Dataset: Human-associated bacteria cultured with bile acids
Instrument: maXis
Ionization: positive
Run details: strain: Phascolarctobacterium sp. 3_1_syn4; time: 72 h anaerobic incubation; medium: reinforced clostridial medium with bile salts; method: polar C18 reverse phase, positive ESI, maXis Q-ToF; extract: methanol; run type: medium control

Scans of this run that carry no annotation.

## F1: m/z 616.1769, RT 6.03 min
mz_array: [498.1474, 543.1449, 555.1654, 556.1715, 557.1656, 558.1711, 559.1663, 572.1594, 601.1429, 614.1774, 616.1788]
intensity_array: [3, 2, 4, 4, 53, 18, 4, 3, 2, 5, 100]

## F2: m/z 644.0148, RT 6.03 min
mz_array: [119.0846, 236.9227, 361.3171, 413.7344, 415.2754, 432.2451, 436.2346, 436.7984, 437.2708, 438.2609, 438.7242, 467.2736, 485.1263, 505.2523, 506.2350, 515.0970, 533.2158, 554.2435, 563.2282, 567.2488, 574.2445, 575.2234, 582.3050, 585.1606, 601.1465, 616.1967, 617.1747, 619.1732]
intensity_array: [11, 9, 10, 11, 9, 11, 10, 12, 100, 12, 10, 9, 13, 28, 9, 9, 14, 9, 9, 9, 19, 14, 10, 9, 9, 10, 9, 10]

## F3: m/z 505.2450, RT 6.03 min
mz_array: [195.0051, 212.9763, 215.1842, 246.0062, 266.9235, 273.1035, 300.8965, 305.8402, 372.9815, 395.2211, 405.7497, 414.6581, 419.2538, 431.2524, 435.2921, 437.2637, 438.2570, 439.1928, 439.2683, 439.9033, 441.1539, 449.2558, 456.2754, 468.2787]
intensity_array: [9, 10, 9, 6, 8, 9, 5, 9, 9, 7, 7, 6, 9, 37, 11, 100, 11, 9, 5, 10, 9, 36, 8, 9]

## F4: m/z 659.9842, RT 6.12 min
mz_array: [90.9699, 128.9561, 226.9565, 264.9221, 338.8888, 387.1841, 406.8773, 437.0392, 514.8967, 521.1622, 530.0761, 544.1562, 555.1435, 557.1690, 558.1668, 616.1748, 616.2863, 616.3897, 617.1823, 618.1773, 632.1642, 635.6554]
intensity_array: [3, 4, 5, 4, 3, 4, 3, 4, 6, 3, 4, 4, 4, 18, 8, 100, 3, 3, 64, 14, 3, 3]

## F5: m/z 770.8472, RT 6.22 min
mz_array: [90.9781, 158.9610, 174.9535, 200.9459, 226.9497, 228.9616, 242.9400, 280.9207, 323.1601, 337.1411, 357.0126, 360.8584, 378.9134, 388.8345, 437.1917, 488.9037, 500.8466, 500.9714, 538.8069, 558.8823, 561.7776, 562.1462, 585.2126, 591.8555, 614.0645, 618.1055, 632.9672, 656.0662]
intensity_array: [12, 11, 7, 6, 21, 7, 9, 8, 8, 11, 6, 8, 6, 14, 100, 6, 7, 7, 7, 7, 6, 9, 8, 7, 7, 7, 8, 6]

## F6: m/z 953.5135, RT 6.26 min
mz_array: [80.9514, 120.0839, 140.0717, 158.9627, 200.9545, 226.9510, 261.1255, 404.9101, 474.8790, 482.8858, 507.0534, 536.8725, 536.9947, 547.0598, 547.2413, 556.0331, 614.1672, 616.1732, 617.1777, 618.1807, 715.5961, 730.1309, 761.1074, 824.7689, 856.7324, 869.3099, 910.4055, 951.4533]
intensity_array: [8, 9, 14, 12, 14, 10, 7, 7, 8, 10, 8, 10, 7, 7, 11, 10, 9, 100, 40, 13, 9, 7, 9, 9, 7, 21, 7, 7]

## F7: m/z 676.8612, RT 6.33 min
mz_array: [107.9711, 116.9860, 174.1035, 184.0804, 200.9532, 265.2562, 269.2703, 303.2732, 304.9083, 321.3260, 336.9266, 337.1924, 338.3356, 343.8907, 368.8846, 404.9111, 405.9206, 407.1863, 435.1824, 515.1223, 519.3053, 525.1287, 557.1508, 616.1830, 617.1839, 633.1536, 646.3739, 654.1613]
intensity_array: [11, 12, 15, 11, 70, 10, 16, 13, 10, 10, 46, 10, 16, 10, 10, 10, 14, 11, 13, 10, 12, 14, 16, 100, 20, 13, 12, 11]

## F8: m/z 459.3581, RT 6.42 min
mz_array: [120.9866, 139.0783, 152.1435, 182.9413, 184.8879, 185.8930, 187.9194, 216.1116, 231.1075, 252.8959, 258.1359, 263.1214, 279.1569, 333.1699, 434.2897, 459.3559]
intensity_array: [6, 6, 8, 8, 12, 4, 8, 6, 7, 7, 6, 7, 5, 5, 8, 100]

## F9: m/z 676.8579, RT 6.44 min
mz_array: [109.1005, 158.9642, 193.0914, 200.9546, 226.9520, 310.9337, 323.1424, 336.9303, 343.2224, 400.8536, 404.9256, 404.9943, 408.1085, 426.1478, 433.2245, 472.8967, 477.2021, 498.8257, 514.8884, 517.1571, 527.8311, 557.1699, 577.1610, 616.1884, 617.1807, 619.1802, 632.9413, 633.1364]
intensity_array: [11, 13, 10, 100, 31, 12, 8, 26, 7, 9, 7, 14, 9, 7, 8, 8, 8, 10, 7, 7, 7, 9, 7, 58, 34, 16, 8, 7]

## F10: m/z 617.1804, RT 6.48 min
mz_array: [498.1565, 499.1508, 540.0076, 555.1682, 556.1725, 557.1641, 558.1676, 559.1722, 614.1847, 615.1829, 617.1802]
intensity_array: [8, 4, 7, 8, 3, 100, 35, 6, 10, 4, 54]

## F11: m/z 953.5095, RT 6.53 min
mz_array: [90.9794, 128.9550, 158.9642, 187.9134, 226.9536, 310.9243, 315.0238, 337.9331, 366.8741, 393.1480, 404.9099, 420.8867, 472.9020, 479.8888, 534.2677, 553.2095, 614.1508, 614.1789, 615.1564, 616.1793, 617.1719, 618.1868, 619.1876, 694.7437, 746.1218, 760.9542, 851.8314, 887.0301]
intensity_array: [5, 5, 4, 10, 7, 9, 5, 5, 4, 5, 5, 8, 6, 6, 5, 6, 7, 15, 5, 100, 24, 10, 5, 6, 6, 5, 5, 5]

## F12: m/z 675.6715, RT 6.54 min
mz_array: [90.9749, 127.1442, 158.9637, 171.1590, 177.1919, 179.1782, 200.9536, 226.9558, 241.2379, 264.9275, 268.2630, 301.2172, 336.9167, 337.1196, 338.3427, 339.3447, 558.1833, 560.1160, 589.1768, 607.1802, 614.1783, 615.1400, 616.1702, 617.1756, 632.1837, 639.8554, 657.2299, 664.9437]
intensity_array: [6, 6, 7, 8, 6, 6, 100, 11, 5, 14, 6, 5, 12, 7, 19, 14, 6, 5, 5, 9, 6, 10, 33, 8, 7, 6, 5, 6]

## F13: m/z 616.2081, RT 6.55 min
mz_array: [498.1548, 499.1503, 555.1659, 557.0807, 557.1642, 558.1671, 559.1681, 614.1807]
intensity_array: [7, 4, 6, 4, 100, 42, 9, 18]

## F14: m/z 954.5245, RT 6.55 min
mz_array: [184.0726, 200.9516, 226.9508, 320.0300, 378.9142, 430.8466, 461.2055, 472.9061, 482.7671, 486.8603, 489.0796, 491.1354, 534.0917, 614.1893, 615.1900, 615.4867, 616.0655, 616.1790, 617.1193, 617.1810, 617.4520, 619.1868, 624.8757, 817.0106, 855.7392, 886.9335, 928.4163, 951.0134]
intensity_array: [5, 12, 16, 5, 5, 5, 4, 4, 4, 5, 6, 6, 7, 8, 15, 4, 5, 100, 5, 45, 4, 4, 5, 4, 5, 4, 6, 4]

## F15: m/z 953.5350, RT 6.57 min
mz_array: [153.0499, 158.9624, 200.9500, 226.9507, 264.9367, 282.2820, 291.1303, 336.9326, 362.9180, 380.8836, 420.8931, 490.2480, 507.2997, 512.8397, 520.5238, 561.1390, 611.8198, 614.1733, 616.1746, 617.1765, 618.1885, 702.1651, 775.2282, 783.4587, 839.3481, 885.5680]
intensity_array: [4, 12, 4, 21, 5, 4, 3, 3, 3, 3, 4, 4, 3, 5, 5, 4, 3, 7, 100, 20, 10, 3, 3, 3, 3, 4]

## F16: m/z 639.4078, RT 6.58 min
mz_array: [90.9771, 128.9539, 153.1433, 170.0360, 171.0069, 184.8874, 200.9553, 226.9507, 228.1958, 242.9396, 257.0028, 268.2660, 287.1449, 300.2231, 301.1414, 317.2111, 323.1556, 325.0041, 329.1984, 378.9070, 383.1757, 392.8335, 409.1073, 474.8015, 504.8822, 522.1041, 526.9412, 639.4101]
intensity_array: [7, 6, 7, 9, 7, 6, 7, 6, 7, 4, 10, 6, 7, 4, 41, 5, 5, 6, 9, 7, 6, 6, 5, 5, 5, 5, 6, 100]

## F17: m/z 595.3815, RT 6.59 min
mz_array: [106.9636, 128.9553, 158.9670, 174.9548, 184.8897, 187.0336, 188.8900, 190.9238, 197.0790, 201.9518, 252.8819, 253.8699, 256.2702, 281.1322, 298.9429, 307.8951, 311.2986, 320.8646, 340.3675, 360.3316, 361.1247, 378.2039, 391.1601, 395.2233, 409.1157, 417.8573, 593.3994, 595.3787]
intensity_array: [9, 16, 7, 6, 29, 7, 6, 8, 6, 9, 11, 6, 7, 5, 11, 5, 13, 8, 11, 7, 8, 6, 6, 7, 9, 6, 9, 100]

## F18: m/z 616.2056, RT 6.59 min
mz_array: [498.1487, 543.1490, 555.1629, 556.1696, 557.1629, 558.1669, 559.1700, 614.1782]
intensity_array: [8, 4, 10, 4, 100, 41, 5, 16]

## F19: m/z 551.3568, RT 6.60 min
mz_array: [120.0657, 142.1227, 147.0068, 155.0638, 157.0888, 160.1325, 170.0941, 174.9555, 184.8955, 200.9509, 219.1664, 225.9934, 235.1344, 237.0546, 241.9133, 281.1735, 302.8696, 304.1388, 334.1895, 371.0806, 437.2621, 442.8183, 465.2712, 517.4031, 535.3073, 548.3997, 549.3826, 551.3549]
intensity_array: [6, 4, 6, 6, 5, 4, 6, 7, 4, 11, 5, 5, 9, 4, 6, 6, 7, 7, 5, 5, 9, 6, 8, 7, 10, 18, 13, 100]

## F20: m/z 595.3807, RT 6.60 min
mz_array: [90.9796, 128.9541, 160.9780, 174.1017, 184.8873, 190.9325, 200.9500, 216.9411, 248.2505, 252.8737, 283.2650, 289.2161, 310.9267, 312.3270, 321.8617, 332.1850, 352.9250, 374.2307, 377.2021, 393.2011, 394.2315, 412.8315, 428.7278, 443.2485, 557.8589, 581.5013, 593.3514, 595.3824]
intensity_array: [9, 9, 8, 6, 7, 8, 12, 7, 6, 13, 6, 6, 6, 11, 6, 6, 6, 9, 9, 7, 8, 6, 6, 7, 10, 6, 9, 100]

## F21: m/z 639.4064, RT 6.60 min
mz_array: [90.9789, 158.9633, 200.9537, 238.9240, 247.0562, 250.1133, 252.8739, 295.8629, 301.1445, 302.2166, 316.9793, 321.1037, 328.9803, 332.9743, 336.9240, 368.2868, 371.1658, 412.7860, 437.1470, 438.2701, 461.3329, 525.3633, 533.9588, 556.1251, 569.3160, 593.2723, 618.1602, 639.4066]
intensity_array: [12, 6, 7, 9, 9, 10, 8, 7, 24, 6, 11, 6, 5, 7, 21, 5, 5, 6, 9, 7, 6, 6, 9, 7, 5, 10, 7, 100]

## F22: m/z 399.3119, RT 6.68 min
mz_array: [97.1016, 173.1394, 184.0771, 184.8896, 190.0474, 193.0871, 264.2628, 298.2811, 302.8626, 311.2887, 343.2207, 344.1349, 397.2311, 397.2961, 399.3124]
intensity_array: [10, 8, 15, 9, 10, 8, 8, 9, 7, 6, 7, 6, 5, 16, 100]

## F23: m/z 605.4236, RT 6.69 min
mz_array: [90.9780, 128.9509, 158.9623, 192.9223, 200.9525, 217.9912, 226.8833, 226.9513, 230.9307, 252.8781, 262.8640, 264.8907, 268.8546, 336.9248, 337.2357, 352.8050, 368.0906, 378.9073, 399.2704, 446.9104, 476.1173, 476.7442, 537.0356, 541.4220, 591.1250, 602.3980, 602.4814, 605.4278]
intensity_array: [6, 7, 6, 7, 100, 7, 7, 17, 6, 4, 5, 5, 5, 19, 7, 5, 5, 6, 6, 6, 11, 6, 6, 4, 4, 7, 5, 90]

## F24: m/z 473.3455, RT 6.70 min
mz_array: [90.9811, 147.0040, 183.1073, 184.8934, 185.2052, 200.9531, 226.8723, 269.0008, 335.2610, 429.2898, 471.3008, 471.3502, 473.3437]
intensity_array: [7, 7, 6, 5, 7, 56, 6, 8, 10, 7, 8, 8, 100]

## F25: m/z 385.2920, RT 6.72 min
mz_array: [115.0054, 144.9912, 153.0482, 184.8883, 221.8951, 317.2112, 385.2948]
intensity_array: [11, 5, 7, 14, 10, 5, 100]

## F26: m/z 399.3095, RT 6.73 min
mz_array: [184.0701, 260.9921, 287.1316, 315.1927, 363.2665, 397.2753, 399.3103]
intensity_array: [8, 8, 7, 7, 8, 7, 100]

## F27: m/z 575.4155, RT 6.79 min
mz_array: [90.9770, 148.9558, 200.9543, 232.0898, 242.8484, 270.2451, 279.0610, 281.2707, 287.1117, 300.9016, 312.8369, 327.0789, 400.3088, 420.2050, 437.2077, 438.2700, 463.3672, 480.1172, 497.0070, 509.1096, 529.3553, 532.0972, 571.4065, 575.4120]
intensity_array: [5, 4, 4, 8, 3, 3, 4, 5, 5, 4, 5, 3, 4, 5, 6, 5, 3, 3, 6, 4, 3, 3, 3, 100]

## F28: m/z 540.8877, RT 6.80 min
mz_array: [158.9650, 184.8869, 200.9538, 245.0618, 252.8769, 256.2641, 274.2434, 274.2704, 275.1665, 283.2691, 284.2937, 296.2954, 311.2977, 320.8552, 481.2512, 538.2515, 538.3974, 538.6011, 539.3110]
intensity_array: [3, 5, 100, 3, 8, 14, 3, 5, 4, 8, 5, 3, 11, 3, 4, 4, 5, 3, 4]

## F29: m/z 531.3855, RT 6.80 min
mz_array: [81.0708, 90.9791, 93.0712, 94.9319, 95.0869, 158.9653, 180.0571, 180.1396, 184.8838, 200.9495, 202.8989, 210.9568, 213.1519, 226.9405, 236.1724, 256.2617, 271.1035, 283.1573, 283.2643, 284.2646, 311.2922, 393.2616, 462.3210, 469.3595, 473.3597, 501.3393, 529.3942, 531.3853]
intensity_array: [5, 5, 4, 4, 6, 14, 3, 4, 4, 8, 3, 5, 3, 3, 4, 3, 3, 3, 86, 22, 3, 4, 4, 3, 4, 4, 5, 100]

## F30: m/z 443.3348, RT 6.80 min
mz_array: [97.1035, 100.0767, 128.9534, 185.1511, 225.0723, 241.0397, 299.1493, 341.0331, 341.8675, 376.3132, 377.2255, 378.2465, 407.2119, 416.2538, 441.2986, 443.3335]
intensity_array: [6, 6, 3, 4, 6, 8, 6, 5, 4, 4, 5, 4, 3, 3, 5, 100]
